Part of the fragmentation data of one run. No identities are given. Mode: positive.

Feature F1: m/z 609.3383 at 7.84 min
ions <- data.frame(m_z = c(159.1193, 162.0541, 186.0637, 193.1365, 244.9323, 291.1676, 297.1650, 344.2358, 359.2263, 371.1661, 397.8525, 420.8159, 451.3103, 461.4217, 481.0820, 546.1553, 585.2421, 609.3368),
  RelativeIntensity = c(9, 8, 8, 9, 9, 9, 9, 9, 11, 9, 8, 9, 10, 9, 11, 9, 9, 100))

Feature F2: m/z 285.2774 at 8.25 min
ions <- data.frame(m_z = c(117.0585, 129.9879, 130.0627, 134.1024, 147.0679, 160.0737, 174.0563, 175.0639, 176.0684, 186.0541, 188.0716, 188.8591, 189.0804, 201.0709, 202.0996, 203.0886, 270.2451, 283.3245),
  RelativeIntensity = c(12, 14, 20, 12, 10, 10, 14, 100, 11, 42, 43, 11, 10, 11, 11, 10, 10, 10))

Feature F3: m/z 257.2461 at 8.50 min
ions <- data.frame(m_z = c(79.1078, 103.0521, 104.0463, 130.0669, 146.0589, 147.0702, 158.0592, 159.0714, 161.0490, 162.0620, 175.0630, 175.0911, 176.0732, 186.0542, 188.0704, 188.1081, 189.0755, 225.1058),
  RelativeIntensity = c(11, 11, 15, 13, 20, 35, 12, 11, 11, 11, 100, 12, 10, 29, 24, 12, 13, 10))

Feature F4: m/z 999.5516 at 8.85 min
ions <- data.frame(m_z = c(213.1047, 324.1917, 333.3059, 334.1459, 334.2913, 336.1147, 337.1027, 338.1077, 339.2505, 340.2494, 341.3871, 398.7692, 503.0280, 515.2330, 552.7912, 685.4379, 686.4622, 703.3555),
  RelativeIntensity = c(12, 11, 12, 13, 14, 11, 100, 21, 36, 13, 20, 13, 11, 10, 11, 14, 21, 10))

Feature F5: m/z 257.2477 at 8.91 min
ions <- data.frame(m_z = c(92.9324, 118.0676, 119.0730, 133.0511, 146.0595, 147.0677, 149.0313, 156.0876, 158.0583, 161.0464, 174.0524, 175.0627, 176.0683, 187.8664, 188.0715, 189.0789, 202.0846, 212.1284),
  RelativeIntensity = c(10, 10, 11, 9, 37, 58, 12, 9, 9, 10, 11, 100, 9, 10, 33, 32, 9, 10))

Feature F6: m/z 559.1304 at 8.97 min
ions <- data.frame(m_z = c(183.8983, 203.1794, 242.2860, 243.8481, 301.2125, 302.2180, 305.1516, 307.1517, 327.2092, 329.2477, 357.0862, 382.9864, 424.2244, 427.1570, 502.3688, 541.3304, 557.4355, 559.1301),
  RelativeIntensity = c(11, 12, 12, 13, 100, 31, 16, 12, 14, 12, 12, 12, 12, 13, 14, 11, 11, 12))

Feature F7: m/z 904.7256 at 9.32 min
ions <- data.frame(m_z = c(47.0647, 87.0455, 146.0896, 175.1305, 223.2727, 241.1782, 242.2840, 243.1192, 243.1746, 243.2852, 245.0971, 311.2481, 330.0052, 663.4425, 666.4824, 685.4350, 738.0310, 904.7238),
  RelativeIntensity = c(13, 13, 13, 16, 14, 22, 100, 25, 13, 21, 17, 12, 15, 19, 14, 27, 13, 19))

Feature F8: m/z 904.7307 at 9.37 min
ions <- data.frame(m_z = c(164.0113, 238.1236, 241.1088, 241.1727, 242.2830, 243.1129, 243.2865, 305.0822, 325.2667, 365.7633, 399.9217, 607.3901, 663.4637, 663.5055, 665.4625, 687.4501, 736.4829, 806.5917),
  RelativeIntensity = c(9, 10, 10, 23, 100, 14, 40, 9, 9, 9, 9, 16, 19, 16, 12, 12, 14, 10))

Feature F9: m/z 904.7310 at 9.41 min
ions <- data.frame(m_z = c(132.1021, 176.0659, 237.1522, 241.1425, 241.1726, 242.1132, 242.2841, 243.1292, 243.1609, 243.2858, 244.0779, 575.5227, 607.3885, 608.4042, 664.4537, 685.4426, 901.5963, 904.7260),
  RelativeIntensity = c(9, 11, 10, 11, 25, 10, 100, 10, 22, 18, 15, 18, 14, 11, 19, 22, 11, 10))

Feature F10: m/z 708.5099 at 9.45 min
ions <- data.frame(m_z = c(117.0929, 166.0875, 420.2249, 439.2137, 495.2637, 496.2685, 532.1373, 537.4978, 551.3284, 552.3407, 607.3906, 608.4020, 621.0096, 663.4558, 664.4576, 665.4519, 687.4611, 705.5050),
  RelativeIntensity = c(11, 17, 11, 12, 77, 18, 11, 12, 98, 29, 100, 36, 10, 94, 19, 11, 14, 15))

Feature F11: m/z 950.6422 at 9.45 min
ions <- data.frame(m_z = c(172.1626, 173.1552, 216.9302, 237.8780, 268.2943, 285.1359, 286.1787, 287.1451, 287.1815, 288.1945, 288.2599, 289.1971, 289.2534, 290.2729, 292.2033, 301.2122, 679.5458, 805.5411),
  RelativeIntensity = c(4, 4, 5, 5, 6, 4, 60, 6, 14, 100, 5, 27, 6, 5, 4, 5, 4, 4))

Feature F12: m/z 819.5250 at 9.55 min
ions <- data.frame(m_z = c(117.0883, 155.1073, 157.0847, 175.1301, 177.1061, 184.0721, 185.0749, 351.7892, 523.4720, 607.4268, 618.5080, 685.4306, 685.5121, 686.4340, 720.4753, 724.4668, 804.4449, 815.6135),
  RelativeIntensity = c(13, 15, 75, 21, 14, 51, 12, 15, 13, 12, 15, 100, 15, 48, 13, 14, 13, 12))

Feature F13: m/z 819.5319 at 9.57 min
ions <- data.frame(m_z = c(115.0798, 124.9983, 129.0422, 154.0967, 157.0829, 158.1504, 158.1954, 184.0746, 614.8080, 679.4888, 685.4330, 686.4434, 687.4415, 703.4523, 723.6663, 783.5535, 815.4964, 815.5929),
  RelativeIntensity = c(11, 9, 12, 9, 100, 11, 11, 15, 9, 10, 79, 39, 24, 9, 10, 10, 10, 10))

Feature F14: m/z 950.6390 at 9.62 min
ions <- data.frame(m_z = c(151.1446, 221.1360, 283.1167, 284.7983, 286.1794, 287.1819, 288.1945, 288.7741, 288.8011, 289.1969, 290.1972, 290.2590, 291.1868, 341.3353, 685.4312, 687.8617),
  RelativeIntensity = c(4, 3, 5, 3, 47, 13, 100, 3, 3, 19, 6, 4, 3, 3, 5, 3))

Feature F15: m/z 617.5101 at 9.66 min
ions <- data.frame(m_z = c(89.0581, 115.0753, 127.1476, 132.1040, 152.8725, 153.1282, 245.1487, 281.1798, 399.2650, 402.3015, 443.1959, 471.3282, 483.1636, 528.3783, 573.3608, 580.5237, 615.5807, 617.5089),
  RelativeIntensity = c(6, 5, 5, 6, 8, 5, 6, 6, 6, 5, 5, 5, 6, 5, 10, 8, 15, 100))

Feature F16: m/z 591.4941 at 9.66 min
ions <- data.frame(m_z = c(200.1329, 249.8001, 263.1544, 284.2718, 311.3144, 327.3235, 370.2356, 403.2311, 420.2692, 528.4285, 531.3069, 545.2724, 565.3733, 574.4948, 588.4006, 589.3972, 589.5536, 591.4940),
  RelativeIntensity = c(8, 9, 8, 9, 9, 7, 7, 8, 8, 8, 7, 7, 8, 7, 8, 8, 8, 100))

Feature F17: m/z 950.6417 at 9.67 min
ions <- data.frame(m_z = c(147.0787, 191.0838, 285.8593, 286.1780, 287.1854, 288.1956, 288.3080, 289.1987, 290.1953, 291.0826, 291.1852, 351.1039, 381.2523, 617.3779, 890.5909),
  RelativeIntensity = c(4, 3, 3, 61, 17, 100, 3, 33, 9, 5, 4, 3, 3, 3, 3))

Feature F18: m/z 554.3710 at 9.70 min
ions <- data.frame(m_z = c(65.9567, 89.0610, 89.0750, 97.0998, 133.0815, 145.0773, 146.0968, 215.1028, 243.1187, 341.3391, 429.1664, 551.3582, 551.3989, 551.5006, 551.6271, 551.9030, 552.5039, 554.3743),
  RelativeIntensity = c(16, 17, 14, 15, 26, 14, 15, 17, 17, 17, 16, 17, 26, 28, 19, 15, 19, 100))

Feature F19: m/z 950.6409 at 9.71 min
ions <- data.frame(m_z = c(116.8930, 166.0977, 179.1149, 195.9231, 233.1069, 283.1638, 285.1059, 285.1324, 286.1796, 287.1845, 288.1957, 288.2346, 288.2615, 289.1985, 290.2011, 292.2169, 685.4314, 804.8246),
  RelativeIntensity = c(3, 3, 4, 4, 3, 3, 4, 3, 48, 13, 100, 10, 3, 21, 4, 3, 3, 3))

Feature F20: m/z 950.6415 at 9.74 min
ions <- data.frame(m_z = c(111.8589, 213.1627, 216.9232, 242.8400, 242.9391, 284.1648, 285.1245, 286.1252, 286.1804, 286.2204, 287.1860, 288.1956, 288.2412, 289.1980, 290.2032, 291.2695, 685.4382, 686.4446),
  RelativeIntensity = c(4, 5, 5, 4, 4, 4, 7, 4, 40, 6, 18, 100, 6, 25, 5, 4, 5, 6))

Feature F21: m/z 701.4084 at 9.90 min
ions <- data.frame(m_z = c(87.0416, 117.0991, 133.0813, 134.0094, 175.1328, 227.1265, 245.1185, 316.0142, 322.1614, 350.1527, 357.0587, 675.9656, 684.5489, 686.4434, 698.4525, 698.9457, 699.4506, 701.3981),
  RelativeIntensity = c(12, 12, 12, 15, 12, 13, 13, 12, 29, 19, 14, 13, 13, 13, 63, 100, 42, 40))

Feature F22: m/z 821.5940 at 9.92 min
ions <- data.frame(m_z = c(157.0876, 158.1027, 165.1126, 184.0714, 186.1286, 200.1189, 341.2103, 504.3255, 547.4377, 551.4125, 591.5054, 607.3887, 612.7927, 647.8812, 663.4470, 685.4335, 818.6186, 821.5968),
  RelativeIntensity = c(12, 10, 9, 8, 8, 9, 9, 7, 9, 8, 9, 9, 9, 8, 8, 29, 9, 100))

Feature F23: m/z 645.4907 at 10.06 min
ions <- data.frame(m_z = c(89.0639, 140.1187, 152.1069, 158.0955, 194.1215, 242.2797, 291.2086, 309.2070, 331.2489, 469.3688, 594.6484, 598.4648, 613.8425, 641.4117, 642.4391, 642.4845, 643.4315, 645.4918),
  RelativeIntensity = c(6, 5, 6, 5, 6, 5, 6, 6, 5, 5, 6, 6, 5, 5, 9, 6, 5, 100))

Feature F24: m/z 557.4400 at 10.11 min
ions <- data.frame(m_z = c(162.9084, 176.0291, 229.1181, 233.1650, 267.2895, 269.2007, 297.1656, 319.0798, 331.2204, 341.3363, 368.2314, 399.3934, 415.3295, 543.4653, 554.3627, 554.8733, 555.4568, 557.4373),
  RelativeIntensity = c(6, 5, 6, 5, 5, 4, 5, 5, 4, 5, 5, 6, 5, 5, 7, 6, 5, 100))

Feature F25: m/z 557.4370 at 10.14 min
ions <- data.frame(m_z = c(90.9744, 105.0731, 111.0781, 133.0839, 165.1026, 176.0657, 194.9226, 206.1939, 223.0560, 223.8890, 284.3090, 284.8053, 293.2780, 372.2355, 498.3927, 554.3466, 554.8606, 557.4406),
  RelativeIntensity = c(11, 16, 11, 10, 12, 10, 11, 11, 11, 12, 11, 10, 11, 11, 13, 11, 13, 100))

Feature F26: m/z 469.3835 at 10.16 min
ions <- data.frame(m_z = c(81.0718, 82.0737, 116.0517, 124.1172, 157.0887, 172.1149, 202.8925, 254.2432, 277.2863, 295.9285, 318.7908, 351.6661, 367.7912, 428.3066, 466.3660, 467.1037, 467.2131, 469.3862),
  RelativeIntensity = c(6, 6, 8, 6, 7, 14, 4, 4, 5, 6, 4, 4, 5, 6, 6, 5, 10, 100))

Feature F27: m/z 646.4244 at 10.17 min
ions <- data.frame(m_z = c(99.0803, 157.1225, 177.1044, 177.1238, 178.1234, 206.1329, 207.1078, 235.1564, 293.1956, 450.4440, 459.2838, 469.2080, 568.2833, 640.6748, 643.5334, 644.4643, 644.5721, 646.4156),
  RelativeIntensity = c(46, 100, 43, 55, 52, 60, 50, 45, 48, 48, 44, 58, 52, 46, 48, 58, 59, 97))

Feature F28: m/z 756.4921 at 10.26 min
ions <- data.frame(m_z = c(87.0443, 145.0850, 175.1292, 185.1181, 186.1239, 200.1222, 203.1282, 226.0494, 228.8195, 235.1475, 316.7122, 317.0400, 319.2095, 617.5037, 618.5258, 752.5054, 753.5031, 756.4935),
  RelativeIntensity = c(41, 21, 48, 20, 22, 33, 24, 19, 22, 17, 19, 18, 19, 29, 20, 18, 20, 100))

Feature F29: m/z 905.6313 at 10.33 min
ions <- data.frame(m_z = c(99.0808, 135.0083, 177.1175, 203.1361, 351.0045, 407.3186, 477.3581, 553.9521, 600.5004, 617.5261, 677.5018, 701.8026, 732.8951, 755.0554, 767.4919, 845.6609, 903.6160, 905.6302),
  RelativeIntensity = c(20, 17, 20, 17, 20, 19, 18, 20, 22, 18, 17, 22, 17, 18, 20, 17, 48, 100))

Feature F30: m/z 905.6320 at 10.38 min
ions <- data.frame(m_z = c(164.0089, 185.1189, 200.1167, 203.1313, 257.9218, 297.2890, 355.1020, 415.2768, 519.3301, 580.3866, 717.9619, 739.4308, 841.6879, 843.6071, 901.6752, 903.0179, 903.6287, 905.6287),
  RelativeIntensity = c(13, 15, 19, 20, 15, 17, 15, 13, 14, 12, 14, 15, 15, 16, 17, 15, 19, 100))

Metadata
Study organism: Homo sapiens
Mass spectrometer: maXis
Preparation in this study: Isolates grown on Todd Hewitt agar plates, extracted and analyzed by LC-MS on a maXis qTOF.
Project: CF Strains Todd Hewitt Agar
